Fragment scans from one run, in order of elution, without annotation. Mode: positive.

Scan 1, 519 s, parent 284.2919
m/z 93.068:6  95.083:6  107.046:7  107.079:7  117.108:7  124.086:9  129.067:7  131.082:6  134.097:7  143.085:6  145.099:7  152.058:6  153.040:7  157.105:7  169.099:7  171.009:6  177.129:6  177.163:6  186.146:6  200.120:6  203.137:11  220.995:6  222.140:6  230.134:6  266.150:6  267.085:6  281.895:6  284.293:100.

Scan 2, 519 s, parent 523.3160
m/z 109.023:4  194.052:5  195.060:46  209.074:6  210.085:4  210.209:7  249.853:4  281.096:60  282.096:13  295.110:7  301.139:4  315.223:8  316.219:4  326.349:4  333.749:4  337.235:4  351.249:19  352.252:9  437.213:5  437.282:38  438.290:12  462.286:6  476.316:4  481.242:8  482.261:4  507.406:4  520.253:6  523.316:100.

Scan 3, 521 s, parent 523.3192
m/z 134.997:14  159.065:14  173.140:15  184.987:14  193.154:13  195.032:13  195.063:27  209.083:14  250.263:14  251.164:14  271.158:13  281.097:48  285.272:13  293.200:14  306.243:15  308.069:13  341.395:16  355.079:13  356.110:13  363.167:15  373.898:13  437.285:22  438.291:25  455.339:14  481.244:16  507.413:13  520.265:33  523.323:100.

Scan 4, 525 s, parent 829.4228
m/z 95.083:16  136.065:28  141.136:18  147.114:13  166.128:13  195.005:25  243.237:19  256.957:16  257.214:27  258.213:19  271.227:33  272.234:23  274.969:51  285.243:53  286.243:18  299.259:60  349.004:31  373.182:15  466.221:14  531.170:29  535.459:13  545.187:100  546.185:21  547.187:13  555.198:14  559.201:83  573.215:32  829.430:72.

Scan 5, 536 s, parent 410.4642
m/z 97.096:6  103.011:5  116.071:6  134.019:6  136.052:6  149.965:7  152.054:6  155.007:6  189.013:7  191.013:7  196.857:6  200.100:6  205.083:6  209.896:6  212.227:6  214.248:14  222.920:8  240.220:6  240.920:7  242.274:7  245.082:6  270.323:7  271.223:6  280.005:6  293.111:7  326.173:7  369.275:5  410.465:100.

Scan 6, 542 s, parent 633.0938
m/z 108.074:7  118.083:6  136.053:6  184.877:7  190.106:8  215.151:8  225.036:7  227.026:7  257.187:6  273.113:8  281.026:10  284.981:7  288.978:6  299.033:6  309.113:8  329.214:14  330.220:11  355.035:13  356.043:13  357.038:14  358.048:9  359.032:6  373.064:9  436.731:7  484.406:6  631.373:16  631.418:10  633.094:100.

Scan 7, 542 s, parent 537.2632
m/z 88.081:3  102.080:3  130.147:3  136.057:3  140.032:3  169.142:3  194.081:4  195.043:4  199.017:3  215.083:3  233.051:3  236.143:3  242.041:3  247.043:3  255.033:3  256.245:5  266.151:3  274.244:4  283.247:5  284.793:3  311.271:4  401.473:3  407.074:3  500.057:3  534.175:3  535.281:9  535.378:3  537.262:100.

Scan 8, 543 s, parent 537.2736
m/z 102.084:4  184.876:8  188.998:4  206.993:4  212.019:4  220.072:4  257.229:4  265.106:4  271.134:4  277.210:4  284.279:5  284.315:4  302.281:4  311.176:4  311.262:4  329.238:4  339.176:4  373.198:4  455.692:4  473.400:6  486.424:4  489.283:4  497.229:4  510.131:6  521.353:4  535.284:7  535.387:13  537.272:100.

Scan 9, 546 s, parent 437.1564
m/z 95.079:14  102.054:15  116.871:11  143.067:12  169.044:15  177.038:12  179.091:11  182.980:13  183.063:11  184.872:12  210.030:12  235.112:13  243.122:11  285.217:12  296.075:11  303.083:12  304.136:13  309.142:11  338.115:15  343.237:11  344.070:11  369.138:12  388.325:21  392.094:11  393.197:12  394.218:10  434.320:13  437.154:100.

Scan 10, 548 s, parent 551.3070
m/z 63.894:10  89.054:9  99.112:9  101.051:9  111.103:11  137.061:11  144.051:8  152.051:10  163.099:9  179.014:9  184.000:9  195.048:28  266.155:9  281.071:21  282.083:9  284.995:10  295.093:10  299.230:9  339.168:11  445.210:9  465.277:19  466.290:27  487.786:8  490.433:8  493.965:10  549.391:23  549.443:10  551.309:100.

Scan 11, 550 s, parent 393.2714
m/z 68.924:8  74.945:7  93.062:9  120.074:7  133.054:7  133.070:7  135.114:6  136.058:7  149.015:14  149.038:9  150.022:11  164.071:7  171.112:7  174.123:7  178.983:7  180.083:7  186.033:7  238.102:8  271.157:7  281.066:7  281.158:21  303.083:7  319.215:8  342.755:7  349.153:7  377.187:7  391.189:6  393.271:100.

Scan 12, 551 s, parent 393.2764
m/z 56.059:9  68.941:8  77.910:6  93.090:6  109.095:8  110.098:8  123.022:6  149.016:100  150.018:20  169.039:7  178.098:6  189.001:6  190.118:7  233.115:7  248.093:6  281.088:9  281.156:21  284.293:7  297.245:7  311.164:7  321.167:7  338.166:7  353.148:6  354.120:7  371.126:13  388.473:8  389.956:8  393.277:98.

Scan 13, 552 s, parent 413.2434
m/z 78.005:13  81.076:10  100.023:12  109.092:19  131.079:10  136.055:19  144.060:10  158.977:11  164.068:12  165.164:10  170.999:23  176.061:10  189.001:16  203.165:12  216.042:11  246.951:10  266.076:12  284.247:13  301.124:59  301.292:12  302.130:20  311.063:10  383.284:12  395.301:11  410.451:20  411.279:14  411.457:24  413.243:100.

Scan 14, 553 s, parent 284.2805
m/z 84.073:15  95.076:10  96.077:11  97.060:21  98.089:12  100.069:12  109.100:19  110.086:13  112.103:10  115.948:13  125.091:14  142.156:10  148.036:13  149.128:11  152.049:12  161.088:14  163.105:14  168.121:12  168.168:10  169.097:11  187.075:11  196.224:10  211.125:11  245.197:12  252.111:10  266.265:14  282.203:12  284.281:100.

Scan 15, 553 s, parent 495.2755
m/z 90.972:3  162.894:2  162.988:2  168.059:2  171.114:3  173.847:2  182.951:2  189.081:2  194.987:2  260.122:2  284.854:2  286.891:2  299.233:2  301.148:2  317.832:2  319.276:2  351.231:2  353.007:2  356.155:3  356.297:3  428.795:2  443.772:2  449.860:2  459.785:2  490.340:2  492.212:2  493.197:3  495.274:100.

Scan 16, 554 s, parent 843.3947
m/z 102.058:10  109.095:15  123.109:14  133.032:10  146.081:11  175.126:13  190.113:10  194.993:17  256.951:14  271.215:50  272.217:14  272.254:11  274.955:100  276.960:11  285.228:12  299.243:64  300.243:20  348.990:17  438.777:10  539.296:10  545.162:51  546.163:20  555.175:11  573.188:63  574.197:10  841.450:10  841.515:19  843.398:46.

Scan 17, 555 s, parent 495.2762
m/z 73.975:3  85.095:4  95.084:4  101.069:4  133.098:4  136.057:3  158.956:5  168.057:3  176.988:6  184.879:6  192.018:4  221.865:3  240.915:3  242.834:5  258.906:3  269.063:3  270.301:4  274.895:4  293.196:4  302.365:3  340.171:4  363.911:3  383.247:4  422.159:3  437.464:3  455.903:3  477.803:3  495.277:100.

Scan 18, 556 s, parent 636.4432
m/z 81.071:4  95.082:12  97.097:8  99.120:5  109.095:6  123.111:7  197.183:6  268.259:7  281.095:5  285.234:5  299.252:6  495.428:100  496.432:39  497.431:12.

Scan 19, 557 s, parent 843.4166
m/z 81.071:9  194.997:9  233.076:9  235.154:8  256.954:9  257.854:8  271.220:55  272.222:19  273.229:10  274.963:100  275.972:10  285.234:10  299.250:46  300.259:8  348.995:10  380.234:9  465.217:10  526.360:9  545.177:56  546.185:17  547.176:7  555.196:8  573.208:42  574.207:12  575.209:10  841.568:10  841.897:10  843.412:28.

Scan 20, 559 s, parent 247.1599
m/z 73.061:6  78.969:10  83.057:8  107.059:8  120.075:8  124.083:100  125.086:16  128.027:5  136.086:10  148.081:34  149.062:6  149.096:9  154.069:6  164.074:6  165.109:9  166.112:6  167.967:5  168.078:10  175.111:4  178.120:9  183.114:7  189.113:7  204.052:7  207.027:4  231.153:6  245.111:7.

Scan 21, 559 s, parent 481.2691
m/z 135.104:10  140.064:9  152.050:11  185.876:9  199.090:10  203.105:10  217.033:11  226.072:9  235.092:9  242.978:10  276.865:10  289.171:9  294.189:9  294.919:10  301.127:9  310.278:9  315.186:11  324.894:10  334.772:8  430.358:9  432.326:9  441.276:10  442.283:9  451.283:9  478.456:8  479.243:11  479.320:13  481.271:100.

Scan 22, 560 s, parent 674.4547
m/z 95.082:11  95.099:9  97.063:10  108.083:10  109.097:13  117.094:9  119.054:9  131.064:9  168.100:10  184.888:14  218.195:10  251.026:9  268.258:18  274.218:9  285.234:11  299.248:58  300.251:11  313.190:10  409.257:16  416.260:11  419.230:12  468.794:10  533.439:100  533.497:17  534.445:28  537.460:12  612.404:9  671.476:9.

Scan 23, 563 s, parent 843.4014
m/z 137.109:13  157.116:16  176.986:19  188.101:28  194.996:19  271.218:64  272.221:18  274.958:93  276.966:14  285.236:16  299.246:58  348.991:26  351.226:17  371.212:15  373.164:14  494.218:14  526.326:20  545.166:100  546.173:25  555.185:15  559.198:13  573.198:97  574.204:32  826.535:13  841.371:15  841.557:31  841.884:17  843.403:60.

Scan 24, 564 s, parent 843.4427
m/z 175.134:12  176.951:13  176.991:16  215.147:21  256.960:30  271.227:76  271.280:13  274.972:45  285.248:14  287.079:15  299.259:52  300.262:20  324.221:13  380.249:12  465.218:13  511.338:14  527.176:16  545.193:75  554.865:13  559.204:16  560.211:14  573.224:72  574.228:29  641.942:17  825.443:14  837.087:12  841.906:54  843.439:100.

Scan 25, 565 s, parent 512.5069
m/z 86.117:14  88.018:14  102.094:14  115.096:13  147.117:17  211.119:15  226.092:12  228.280:17  256.263:65  283.264:83  284.266:35  302.111:17  311.301:42  318.229:13  327.181:12  327.229:26  343.150:16  371.171:14  404.172:12  465.373:12  468.109:14  471.284:12  471.465:13  496.443:12  509.320:21  509.573:14  510.363:18  512.506:100.

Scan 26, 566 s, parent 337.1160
m/z 81.072:100  93.075:92  95.086:66  102.097:71  107.089:60  112.120:58  131.086:59  138.062:63  146.036:85  148.093:55  149.074:65  149.135:68  156.141:64  177.157:62  187.044:79  189.117:53  193.132:55  199.025:61  200.874:56  207.218:70  227.105:64  284.307:71  289.102:64  292.132:64  294.198:96  319.197:63  319.339:53  335.235:66.

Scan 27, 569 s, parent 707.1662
m/z 95.083:11  127.144:8  195.004:15  223.071:13  225.055:9  239.234:11  241.083:10  297.085:14  299.062:10  299.256:8  300.061:8  301.064:8  325.272:10  355.066:18  356.074:9  357.075:9  373.103:10  431.083:10  467.300:12  493.323:10  494.321:8  525.861:9  563.504:20  564.507:14  565.507:11  566.518:13  613.423:9  707.165:100.

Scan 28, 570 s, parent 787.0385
m/z 85.064:12  109.101:12  117.091:18  124.083:25  133.083:14  154.093:14  168.106:19  171.099:14  173.118:12  186.126:15  195.005:18  215.129:13  255.161:18  302.714:13  435.288:21  438.789:19  447.301:14  471.286:15  560.392:15  561.364:13  563.376:19  612.920:16  613.517:13  641.468:15  783.011:14  784.297:13  785.525:18  787.039:100.

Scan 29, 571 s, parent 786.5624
m/z 80.056:12  102.074:16  109.104:20  146.094:19  155.077:11  169.116:12  186.130:16  195.010:41  196.012:14  199.107:11  233.184:19  278.936:12  389.254:20  409.270:19  409.941:12  467.323:21  488.018:13  508.666:12  532.694:12  543.835:11  641.956:15  671.475:14  692.963:12  729.027:11  777.736:13  783.301:20  783.803:11  786.561:100.

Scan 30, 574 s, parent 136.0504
m/z 48.900:8  54.943:10  92.016:15  92.041:11  93.053:14  94.028:8  102.874:9  109.002:22  110.002:8  110.998:9  119.025:100  120.031:23  123.054:7  136.050:40.

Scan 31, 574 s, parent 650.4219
m/z 95.081:7  109.090:7  123.108:10  133.077:7  152.845:8  157.034:6  173.083:12  173.104:6  177.098:7  184.868:6  210.100:8  249.045:6  269.253:6  284.785:7  299.231:10  313.171:7  399.701:6  448.979:6  455.187:8  469.924:8  480.223:7  482.796:8  496.276:6  509.413:100  510.416:47  648.020:6  648.385:6  648.685:14.

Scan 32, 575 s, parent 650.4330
m/z 59.031:9  79.063:8  97.093:12  98.099:9  102.058:9  111.111:14  123.106:12  137.124:16  144.063:8  149.008:8  151.140:21  184.882:10  185.047:10  231.117:8  268.248:9  285.224:11  299.239:8  384.475:8  409.307:9  422.180:11  435.999:8  471.070:8  483.941:10  509.423:100  510.423:42  510.494:8  511.425:15  650.431:11.

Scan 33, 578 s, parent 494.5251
m/z 120.047:9  126.054:9  135.112:10  136.053:12  138.041:8  149.074:10  151.137:8  174.031:8  184.873:12  185.049:8  207.154:9  255.099:8  281.187:9  291.110:8  299.233:9  322.125:8  329.202:12  330.105:8  347.220:8  375.218:8  390.268:8  395.125:9  403.738:7  446.254:8  467.489:8  492.258:8  492.317:9  494.524:100.

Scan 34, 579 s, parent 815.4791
m/z 114.029:6  146.080:8  153.076:6  173.094:7  186.106:10  293.162:7  389.214:8  409.226:10  413.197:8  435.222:7  435.260:11  437.236:6  447.255:7  448.956:8  454.266:8  496.276:21  518.795:7  525.815:7  545.122:8  563.323:8  583.845:8  612.341:7  633.380:6  679.395:6  699.927:7  737.469:7  812.485:12  815.482:100.

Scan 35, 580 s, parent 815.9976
m/z 87.037:9  115.068:13  124.070:11  175.119:10  189.127:8  214.121:9  241.140:10  252.141:9  358.211:10  409.892:9  415.911:9  426.124:9  438.255:14  447.260:11  468.272:9  474.277:9  497.288:9  505.311:9  523.640:10  561.313:11  570.677:9  698.394:9  731.404:9  753.094:10  796.375:9  811.769:9  814.486:18  816.003:100.

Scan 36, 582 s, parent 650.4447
m/z 83.077:16  96.081:11  117.085:21  177.107:11  193.010:12  193.190:13  211.200:18  212.198:16  254.235:13  280.249:20  285.232:19  350.873:13  424.836:11  449.873:12  454.277:11  496.282:13  502.912:11  509.428:100  510.432:80  519.310:13  549.453:14  563.322:11  582.281:12  613.129:13  617.409:12  647.422:22  647.852:11  648.393:12.

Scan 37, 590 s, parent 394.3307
m/z 134.091:16  135.095:2  322.239:3  323.247:4  324.249:1  355.232:1  394.331:100.

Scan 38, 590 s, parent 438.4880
m/z 89.056:8  120.076:9  121.096:10  130.054:7  131.833:7  136.054:9  175.031:8  186.208:8  189.121:8  194.992:8  195.092:8  207.091:7  211.087:8  214.239:8  239.035:8  256.126:9  257.062:7  267.057:9  301.100:12  308.220:8  315.133:8  376.227:8  377.222:8  389.679:11  393.159:8  396.259:8  432.277:10  438.485:100.

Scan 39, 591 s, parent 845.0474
m/z 117.083:14  131.090:15  139.071:19  161.094:14  168.106:21  175.136:16  180.867:17  187.107:16  206.131:14  211.870:20  274.963:22  283.028:15  403.239:14  503.966:16  555.203:14  573.193:20  575.401:19  677.880:14  791.492:14  796.487:14  830.311:18  838.390:14  841.523:14  841.850:15  842.560:16  842.893:14  843.536:44  845.052:100.

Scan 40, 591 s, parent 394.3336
m/z 106.061:1  134.092:15  135.095:3  136.095:1  206.113:1  314.194:1  322.244:4  323.250:5  324.260:1  355.241:1  379.297:1  394.333:100.

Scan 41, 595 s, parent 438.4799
m/z 84.875:7  95.080:10  109.096:11  124.081:7  124.935:7  132.044:8  136.051:9  147.105:7  177.039:7  184.882:8  186.133:8  186.209:7  198.983:8  210.075:8  214.123:8  214.241:7  233.967:10  242.279:8  300.277:7  321.217:7  327.218:12  373.134:8  374.249:7  395.220:10  399.190:8  436.151:9  436.270:12  438.481:100.

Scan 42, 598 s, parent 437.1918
m/z 111.059:91  112.083:67  122.071:48  131.085:72  140.065:53  145.092:63  163.048:63  184.060:68  184.892:72  185.084:49  207.109:66  213.019:68  231.054:82  242.277:52  257.274:49  267.106:52  270.321:56  285.212:54  301.116:56  301.199:51  316.097:55  328.130:77  354.836:66  382.317:59  395.426:51  420.404:63  435.203:100  435.272:50.

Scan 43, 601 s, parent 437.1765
m/z 95.077:29  121.061:24  122.062:25  125.945:26  147.033:25  156.871:35  162.987:38  175.028:28  184.970:23  189.007:25  207.125:25  210.039:24  214.249:23  226.082:27  233.079:26  242.273:46  246.824:35  270.044:23  283.145:35  293.045:27  294.135:22  317.070:23  393.147:31  393.198:24  395.267:28  421.231:23  435.324:33  437.176:100.

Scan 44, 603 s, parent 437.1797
m/z 136.055:30  149.052:31  149.124:32  161.047:32  162.917:55  163.000:37  170.122:39  177.039:29  211.059:28  229.040:28  236.031:31  246.126:30  262.865:30  265.243:29  281.094:36  298.077:33  300.016:30  319.189:30  343.207:40  348.274:28  365.153:32  384.117:29  392.267:37  394.385:33  435.219:33  435.270:35  435.310:33  437.183:100.

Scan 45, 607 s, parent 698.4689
m/z 97.010:21  117.091:24  124.081:23  138.103:22  157.114:31  160.113:20  175.131:25  199.118:22  215.145:22  231.191:26  273.172:22  313.187:28  322.209:19  380.232:28  387.238:19  438.274:21  438.784:25  447.281:29  467.791:21  468.301:21  492.979:19  496.820:26  570.702:23  583.361:22  600.375:19  695.676:20  696.477:22  698.474:100.

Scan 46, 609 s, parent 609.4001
m/z 157.118:38  163.077:38  169.087:35  193.014:31  193.813:28  245.993:37  264.099:29  273.955:29  299.116:28  308.226:27  309.166:35  311.179:28  327.206:32  339.810:42  375.029:33  379.226:27  390.249:27  438.788:36  441.311:27  446.874:28  458.777:34  467.806:31  553.383:28  566.351:27  580.340:28  604.527:33  607.330:39  609.400:100.

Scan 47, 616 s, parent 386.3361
m/z 68.097:6  72.056:6  78.897:7  100.071:7  109.062:7  123.124:8  126.004:6  147.079:6  164.928:6  168.078:6  179.106:8  184.886:8  193.002:6  195.055:6  220.093:7  225.162:6  255.163:7  256.263:5  260.204:8  262.757:6  267.109:6  267.726:6  271.215:6  275.207:6  337.718:6  370.298:9  378.278:6  386.334:100.

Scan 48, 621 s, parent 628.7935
m/z 98.926:22  117.098:19  154.104:24  162.108:24  198.877:18  221.009:31  222.133:22  227.052:19  273.192:26  328.263:18  351.745:21  360.146:19  374.210:23  379.257:21  381.261:20  459.224:20  511.224:20  519.356:19  537.267:19  553.409:19  563.386:19  564.416:19  581.364:19  582.424:19  611.507:22  623.933:21  625.466:19  628.794:100.

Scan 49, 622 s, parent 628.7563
m/z 84.974:8  115.073:15  116.054:9  124.076:10  132.988:8  156.989:8  175.140:10  178.891:8  184.885:9  255.159:9  331.196:8  352.254:9  365.130:8  380.262:9  382.226:11  409.268:10  431.260:8  447.281:9  467.323:12  487.822:10  495.323:9  496.815:8  525.341:15  546.868:8  613.430:10  621.410:8  625.340:9  628.752:100.

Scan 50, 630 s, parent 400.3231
m/z 136.992:6  137.012:6  142.014:6  157.091:7  172.117:6  184.876:8  192.055:6  202.975:6  203.111:8  233.058:8  233.102:6  244.051:6  269.076:6  270.176:7  283.240:7  284.144:7  284.239:6  297.140:7  297.164:6  314.174:7  315.751:7  341.336:6  343.196:10  345.776:6  370.985:6  384.281:6  385.293:11  400.322:100.

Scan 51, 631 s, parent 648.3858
m/z 107.961:15  118.084:13  124.066:14  143.001:16  165.050:14  174.923:16  186.102:15  190.101:15  243.138:15  247.998:16  284.882:16  313.180:14  313.217:13  321.179:13  331.168:15  371.211:13  380.721:17  390.227:14  447.248:14  467.768:22  496.794:14  503.278:17  516.295:13  517.289:15  554.328:16  563.334:15  608.376:14  648.384:100.

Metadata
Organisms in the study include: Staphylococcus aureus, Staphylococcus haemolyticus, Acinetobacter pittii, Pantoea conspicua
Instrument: maXis
Sample: material: bacterial isolate extract; method: C18 reversed phase, positive mode, maXis Impact; extract: 50% methanol
Project: Metabolome vs Metagenome Project
